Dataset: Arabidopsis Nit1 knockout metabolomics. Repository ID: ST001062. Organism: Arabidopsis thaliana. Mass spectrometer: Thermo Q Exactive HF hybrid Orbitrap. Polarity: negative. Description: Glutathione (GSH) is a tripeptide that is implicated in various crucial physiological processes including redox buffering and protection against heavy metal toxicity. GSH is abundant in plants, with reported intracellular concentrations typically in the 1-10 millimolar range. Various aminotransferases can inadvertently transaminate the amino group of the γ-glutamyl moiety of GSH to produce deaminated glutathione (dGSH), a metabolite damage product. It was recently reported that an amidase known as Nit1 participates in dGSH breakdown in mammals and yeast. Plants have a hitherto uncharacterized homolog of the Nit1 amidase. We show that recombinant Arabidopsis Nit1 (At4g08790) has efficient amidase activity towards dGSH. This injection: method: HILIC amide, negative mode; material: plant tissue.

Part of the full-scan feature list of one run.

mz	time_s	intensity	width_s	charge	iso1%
165.039	447	4.9e5	14	-	-
337.151	447	4.5e5	4	-	-
144.922	447	4.1e5	19	-	-
115.039	447	4.0e5	11	-	-
180.972	447	2.7e5	7	-	-
60.514	447	2.6e5	13	-	-
357.104	447	2.6e5	2	-	-
107.034	448	3.9e5	10	-	-
160.006	449	4.5e5	3	-	-
179.010	449	3.3e5	5	-	-
313.114	450	3.2e6	15	1	13
128.958	450	2.7e6	4	1	1
341.109	450	1.1e6	3	1	15
358.099	450	9.1e5	4	-	-
129.975	450	7.8e5	14	-	-
179.048	450	5.6e5	2	-	-
361.078	450	3.0e5	3	-	-
299.077	452	1.5e6	2	1	13
100.932	452	1.3e6	2	-	-
175.060	452	9.1e5	3	-	-
283.078	452	7.6e5	5	-	-
534.019	452	5.7e5	2	-	-
518.045	452	5.1e5	3	-	-
501.162	452	5.0e5	2	-	-
223.024	452	4.8e5	2	-	-
144.077	452	4.0e5	3	-	-
330.104	452	3.9e5	4	-	-
116.927	452	3.8e5	2	-	-
115.919	452	3.7e5	17	-	-
137.023	452	3.0e5	2	-	-
387.094	452	2.9e5	2	-	-
479.141	452	2.7e5	2	-	-
226.996	452	1.7e6	3	1	8
303.036	452	5.2e5	3	-	-
117.018	452	3.4e5	4	-	-
513.209	452	2.5e5	4	1	30
325.078	452	2.5e5	3	-	-
236.005	452	1.2e6	3	1	7
363.116	452	2.9e5	2	-	-
188.056	453	4.0e6	10	1	9
272.062	453	1.7e6	2	-	-
146.965	453	1.6e6	5	-	-
160.061	453	1.4e6	4	1	4
172.061	453	9.7e5	4	1	9
352.125	453	9.3e5	4	1	14
208.028	453	3.9e5	2	-	-
245.043	453	3.6e5	2	-	-
208.985	453	3.3e5	3	-	-
359.099	453	3.2e5	2	-	-
539.162	453	3.0e5	2	-	-
368.120	453	2.5e5	5	-	-
297.040	453	2.5e5	1	-	-
260.002	453	3.4e5	2	-	-
174.016	454	4.7e5	3	-	-
234.023	454	3.5e5	2	-	-
129.018	455	1.0e6	2	-	-
384.935	456	6.0e5	3	-	-
452.923	456	4.2e5	3	-	-
248.960	456	2.0e6	3	-	-
180.972	456	1.5e6	3	-	-
316.948	456	1.2e6	3	-	-
504.029	456	2.1e6	5	1	18
243.012	456	1.4e6	5	-	-
181.071	456	1.4e6	4	-	-
278.032	456	1.2e6	5	-	-
90.026	456	1.1e6	7	-	-
181.059	456	8.6e5	7	-	-
125.023	456	8.1e5	6	-	-
227.065	456	4.4e5	4	-	-
338.074	456	4.3e5	3	-	-
572.017	456	4.2e5	3	-	-
222.983	456	4.2e5	4	-	-
332.982	456	3.4e5	5	-	-
311.000	456	3.3e5	3	-	-
184.058	456	3.2e5	3	-	-
520.911	456	3.0e5	3	-	-
178.047	456	3.0e5	3	-	-
177.022	456	2.9e5	3	-	-
346.019	456	2.7e5	3	-	-
272.961	456	2.7e5	4	-	-
391.123	456	2.5e5	3	-	-
87.007	457	2.7e6	3	-	-
217.033	457	2.2e6	3	1	9
142.998	457	1.8e6	4	-	-
297.119	457	1.8e6	3	1	14
116.070	457	9.4e5	6	-	-
296.135	457	8.7e5	3	1	7
196.022	457	7.7e5	5	-	-
341.109	457	5.2e5	4	-	-
384.080	457	4.5e5	3	-	-
231.048	457	3.9e5	4	-	-
182.043	457	3.2e5	3	-	-
174.967	457	3.0e5	3	-	-
166.996	457	2.7e5	3	-	-
238.070	457	2.6e5	4	-	-
132.037	457	2.5e5	6	-	-
343.125	458	2.5e6	4	1	16
85.028	458	2.0e6	7	-	-
294.120	458	1.3e6	2	-	-
95.013	458	1.1e6	6	-	-
